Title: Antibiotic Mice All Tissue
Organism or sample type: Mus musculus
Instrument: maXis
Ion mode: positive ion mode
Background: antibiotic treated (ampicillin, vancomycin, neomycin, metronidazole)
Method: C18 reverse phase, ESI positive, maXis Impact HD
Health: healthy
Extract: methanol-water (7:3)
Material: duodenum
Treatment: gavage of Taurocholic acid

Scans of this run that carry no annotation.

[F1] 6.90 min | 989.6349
#mass INTENSITY
104.106 0.13
184.067 0.25
464.292 0.05
480.338 0.40
481.340 0.16
482.354 0.06
496.335 0.09
497.315 0.04
502.317 0.20
503.321 0.06
504.324 0.04
506.313 0.09
510.341 0.05
522.345 1.00
523.352 0.32
524.343 0.13
529.238 0.05

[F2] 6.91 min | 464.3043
#mass INTENSITY
81.069 0.04
96.078 0.04
98.982 0.12
109.098 0.05
155.006 0.15
292.293 1.00
293.296 0.25
310.302 0.30
311.305 0.05
390.267 0.06

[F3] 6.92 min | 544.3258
#mass INTENSITY
86.095 0.11
104.104 0.43
124.998 0.05
146.979 0.22
184.070 0.65
185.063 0.04
339.286 0.22
441.229 0.09
485.183 0.04
485.253 1.00
486.257 0.24
544.326 0.10

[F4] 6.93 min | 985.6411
#mass INTENSITY
86.097 0.10
104.103 0.12
169.096 0.04
184.071 0.20
245.089 0.05
464.306 0.07
496.324 0.06
496.353 0.06
502.322 0.06
504.342 0.09
518.319 0.07
520.329 0.05
522.344 1.00
523.343 0.15
529.237 0.04
544.330 0.08

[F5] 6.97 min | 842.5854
#mass INTENSITY
104.106 0.13
173.131 0.06
185.138 0.08
201.117 0.07
204.106 0.05
242.145 0.06
267.152 0.06
361.276 0.06
371.047 0.07
405.099 0.06
471.146 0.06
485.227 0.07
485.270 0.30
486.259 0.19
497.325 0.06
498.295 0.05
502.335 0.10
518.327 0.06
544.264 0.06
544.337 1.00
545.341 0.29
546.351 0.11
548.305 0.07
594.333 0.06
713.192 0.06

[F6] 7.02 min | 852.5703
#mass INTENSITY
104.106 0.28
473.264 0.28
474.263 0.10
530.356 0.06
532.339 1.00
533.338 0.30
534.346 0.05

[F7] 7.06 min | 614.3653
#mass INTENSITY
110.061 0.11
122.061 0.11
140.073 0.07
158.080 0.31
169.137 0.04
176.093 0.15
184.074 0.04
220.036 0.10
294.077 0.09
341.304 1.00
342.308 0.16
343.308 0.05
542.322 0.06
548.341 0.06
549.347 0.04
561.341 0.06

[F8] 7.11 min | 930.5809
#mass INTENSITY
341.303 1.00
342.309 0.34
343.311 0.04
482.325 0.22
483.318 0.05

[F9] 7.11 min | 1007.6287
#mass INTENSITY
341.304 1.00
342.309 0.19
343.313 0.05
482.323 0.28
483.325 0.08

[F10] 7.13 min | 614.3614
#mass INTENSITY
122.059 0.15
140.068 0.15
158.080 0.45
176.091 0.30
220.034 0.12
276.063 0.04
294.076 0.08
341.301 1.00
342.306 0.28
542.317 0.06
543.318 0.05
560.328 0.11

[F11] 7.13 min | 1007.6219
#mass INTENSITY
184.071 0.04
341.302 1.00
342.305 0.18
421.261 0.05
464.308 0.06
480.321 0.06
482.318 0.52
483.323 0.16
526.299 0.07
558.352 0.04

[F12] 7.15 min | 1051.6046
#mass INTENSITY
106.048 0.11
341.300 0.49
342.302 0.13
421.265 0.19
422.268 0.06
508.296 0.27
509.299 0.09
526.305 1.00
527.310 0.28
528.307 0.05

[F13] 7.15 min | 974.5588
#mass INTENSITY
88.038 0.07
106.048 0.18
155.006 0.05
184.070 0.08
260.046 0.08
341.300 1.00
342.304 0.33
354.302 0.05
421.268 0.38
422.265 0.09
508.298 0.22
509.297 0.09
526.307 0.74
527.307 0.15
528.304 0.06

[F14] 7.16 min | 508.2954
#mass INTENSITY
88.038 0.09
103.057 0.05
104.104 0.19
105.106 0.06
125.001 0.15
149.025 0.06
155.008 0.06
176.995 0.06
184.069 1.00
199.012 0.06
242.991 0.05
266.109 0.06
325.233 0.06
434.180 0.05
474.192 0.05

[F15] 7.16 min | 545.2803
#mass INTENSITY
86.095 0.06
104.104 0.15
106.047 0.11
123.099 0.06
124.997 0.07
155.009 0.12
173.019 0.06
184.071 1.00
189.987 0.07
195.003 0.06
207.996 0.52
339.274 0.11
341.300 0.71
342.299 0.15
364.971 0.08
381.283 0.07
431.189 0.06
443.251 0.32
459.205 0.07
461.182 0.09
461.215 0.13
461.257 0.95
462.269 0.06
477.222 0.33
478.222 0.09
483.247 0.06
485.262 0.18
534.245 0.12

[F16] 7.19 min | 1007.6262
#mass INTENSITY
341.302 0.35
342.304 0.08
421.267 0.05
464.311 0.19
465.316 0.05
482.321 1.00
483.325 0.22
484.328 0.06
526.304 0.05

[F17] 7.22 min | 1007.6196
#mass INTENSITY
184.071 0.11
341.299 0.24
342.304 0.05
464.305 0.14
482.315 1.00
483.320 0.23
484.322 0.05
524.362 0.21
525.363 0.05
526.305 0.06

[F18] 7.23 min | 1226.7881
#mass INTENSITY
464.311 0.06
482.320 1.00
483.322 0.36
963.630 0.25
964.640 0.13
965.639 0.04
1007.611 0.06
1008.637 0.05

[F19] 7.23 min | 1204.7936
#mass INTENSITY
341.304 0.07
464.312 0.04
482.321 1.00
483.324 0.21
484.328 0.06
963.639 0.30
964.625 0.15
965.661 0.05

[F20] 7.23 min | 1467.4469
#mass INTENSITY
464.289 0.05
482.318 1.00
483.329 0.15
504.297 0.19
505.293 0.07
524.364 0.64
525.365 0.18
526.307 0.09
526.356 0.06
527.355 0.05
963.630 0.61
964.647 0.34
965.459 0.06
965.616 0.07
965.678 0.06
985.620 0.17
986.632 0.08
1007.627 0.12
1008.617 0.09
1445.970 0.05

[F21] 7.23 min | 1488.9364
#mass INTENSITY
482.273 0.06
482.318 0.54
483.318 0.11
524.367 1.00
525.376 0.29
526.315 0.06
526.379 0.08
527.367 0.05
963.636 0.43
964.632 0.28
965.634 0.08
1005.685 0.12
1006.685 0.11
1007.624 0.13
1008.632 0.08

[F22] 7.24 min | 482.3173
#mass INTENSITY
98.983 0.04
155.008 0.06
310.306 0.25
311.308 0.05
341.299 1.00
342.303 0.22

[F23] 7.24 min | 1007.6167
#mass INTENSITY
184.070 0.69
185.074 0.04
341.299 0.20
464.308 0.10
482.317 0.54
483.322 0.12
524.364 1.00
525.367 0.29
526.371 0.05

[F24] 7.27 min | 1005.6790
#mass INTENSITY
184.071 0.83
341.303 0.16
342.305 0.05
464.307 0.09
482.322 0.48
483.319 0.08
524.366 1.00
525.366 0.25
546.349 0.10

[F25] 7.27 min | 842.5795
#mass INTENSITY
146.982 0.10
184.069 0.07
341.303 0.07
487.276 0.44
488.280 0.05
546.348 1.00
547.353 0.27

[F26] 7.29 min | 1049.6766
#mass INTENSITY
106.052 0.06
184.073 0.60
341.302 0.21
342.308 0.04
421.275 0.10
508.302 0.11
522.351 0.04
524.369 1.00
525.372 0.24
526.313 0.34
526.374 0.06
527.318 0.11
546.355 0.07
1047.737 0.06

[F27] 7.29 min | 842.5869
#mass INTENSITY
104.107 0.13
146.983 0.09
156.041 0.05
177.077 0.06
184.075 0.06
200.148 0.04
244.168 0.04
329.119 0.05
341.303 0.06
358.265 0.04
383.168 0.05
487.284 0.18
488.290 0.15
544.341 0.05
546.354 1.00
547.353 0.15
548.286 0.04

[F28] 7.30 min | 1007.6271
#mass INTENSITY
104.108 0.11
120.089 0.08
184.073 0.70
185.070 0.05
341.301 0.33
342.302 0.14
350.189 0.05
396.263 0.05
421.278 0.11
422.275 0.06
464.298 0.14
465.308 0.10
469.282 0.06
482.323 1.00
483.321 0.24
506.362 0.07
508.311 0.06
524.286 0.08
524.368 0.92
525.337 0.12
525.376 0.18
526.315 0.11
526.372 0.08
527.300 0.05
546.353 0.33
547.376 0.08
548.294 0.16
725.559 0.07

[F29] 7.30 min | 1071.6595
#mass INTENSITY
104.100 0.05
184.071 0.17
487.285 0.11
504.298 0.05
522.353 0.06
524.378 0.10
544.312 0.08
546.350 1.00
547.362 0.27
548.296 0.39
548.376 0.05
549.315 0.18
803.493 0.05

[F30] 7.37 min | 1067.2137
#mass INTENSITY
104.105 0.09
524.367 0.14
546.354 1.00
547.354 0.17
1067.219 0.07

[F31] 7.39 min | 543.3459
#mass INTENSITY
104.107 0.53
146.982 0.06
341.305 0.07
487.278 1.00
488.280 0.07

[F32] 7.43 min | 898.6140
#mass INTENSITY
104.107 0.29
184.076 0.05
487.287 0.18
488.282 0.06
546.353 1.00
547.355 0.46
548.361 0.05

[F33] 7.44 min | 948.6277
#mass INTENSITY
104.105 0.07
184.074 0.16
341.305 0.04
482.317 0.05
488.326 0.07
522.364 0.05
524.371 1.00
525.373 0.36
546.341 0.05
547.351 0.05

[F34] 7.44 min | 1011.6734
#mass INTENSITY
104.108 0.18
184.067 0.10
257.134 0.05
487.278 0.13
488.301 0.07
497.350 0.05
524.375 0.17
525.380 0.09
544.325 0.05
546.240 0.05
546.354 1.00
547.351 0.34
548.307 0.09
548.344 0.14
590.247 0.05
924.525 0.05

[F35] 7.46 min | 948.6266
#mass INTENSITY
104.107 0.20
141.087 0.04
184.073 0.14
215.141 0.04
229.119 0.04
247.079 0.04
247.107 0.07
253.183 0.04
302.165 0.04
341.305 0.07
342.301 0.05
482.328 0.06
489.319 0.05
506.350 0.07
522.343 0.04
524.254 0.04
524.367 1.00
525.371 0.30
526.310 0.06
526.388 0.06
546.353 0.06
547.353 0.04

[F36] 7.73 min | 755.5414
#mass INTENSITY
184.072 1.00
377.265 0.11
401.265 0.50
402.268 0.13

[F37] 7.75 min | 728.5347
#mass INTENSITY
184.073 0.11
377.264 1.00
378.268 0.13

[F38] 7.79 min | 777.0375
#mass INTENSITY
182.080 0.37
184.072 0.15
401.264 1.00
402.265 0.17
420.306 0.32
421.316 0.06
425.268 0.04

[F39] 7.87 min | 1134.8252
#mass INTENSITY
184.072 0.04
721.478 0.07
779.534 0.06
780.546 1.00
781.554 0.48
782.555 0.20
783.553 0.05

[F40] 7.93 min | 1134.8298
#mass INTENSITY
721.473 0.09
722.501 0.04
778.525 0.05
780.470 0.07
780.552 1.00
781.430 0.06
781.557 0.34
782.571 0.13

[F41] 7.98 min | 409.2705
#mass INTENSITY
93.067 0.05
102.054 0.12
104.057 0.24
113.000 1.00
123.114 0.04
128.962 0.06
133.030 0.45
139.029 0.04
150.033 0.05
150.059 0.19
163.016 0.04
163.147 0.06
169.022 0.17
170.032 0.10
288.261 0.06
303.180 0.04
317.184 0.06
318.279 0.05

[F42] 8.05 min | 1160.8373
#mass INTENSITY
721.469 0.04
722.460 0.04
778.481 0.05
778.529 0.07
780.555 1.00
781.552 0.45
782.578 0.12

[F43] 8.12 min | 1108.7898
#mass INTENSITY
721.476 0.07
780.550 1.00
781.553 0.47
782.556 0.11

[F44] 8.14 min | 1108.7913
#mass INTENSITY
721.480 0.08
780.553 1.00
781.557 0.46
782.561 0.11

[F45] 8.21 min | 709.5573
#mass INTENSITY
353.266 1.00
354.269 0.20
379.282 0.77
380.286 0.17

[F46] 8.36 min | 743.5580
#mass INTENSITY
86.092 0.05
97.066 0.05
111.117 0.07
117.066 0.04
139.115 0.04
184.074 0.23
185.074 0.04
247.243 0.05
265.254 0.14
266.256 0.08
277.072 0.06
306.276 0.11
337.270 0.06
339.293 0.06
340.290 0.05
379.284 0.05
383.300 0.06
384.299 0.06
385.276 0.10
386.264 0.05
388.286 0.05
413.221 0.12
415.222 0.06
601.539 0.11
602.516 0.06
603.537 0.33
604.528 0.08
743.563 1.00

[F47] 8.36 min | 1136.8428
#mass INTENSITY
597.484 0.06
721.483 0.09
778.530 0.04
780.551 1.00
781.554 0.55
782.559 0.19

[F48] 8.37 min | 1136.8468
#mass INTENSITY
721.479 0.06
780.444 0.06
780.553 1.00
781.555 0.47
782.555 0.12

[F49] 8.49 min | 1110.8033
#mass INTENSITY
721.478 0.07
722.473 0.04
780.552 1.00
781.559 0.37
782.549 0.13

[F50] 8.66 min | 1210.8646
#mass INTENSITY
184.073 0.63
756.514 0.05
758.496 0.06
758.561 1.00
759.522 0.09
759.573 0.51
760.568 0.11
780.548 0.18
781.553 0.06
782.562 0.12
805.542 0.07

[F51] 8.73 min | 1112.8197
#mass INTENSITY
721.477 0.09
780.460 0.06
780.553 1.00
781.555 0.45
782.555 0.12
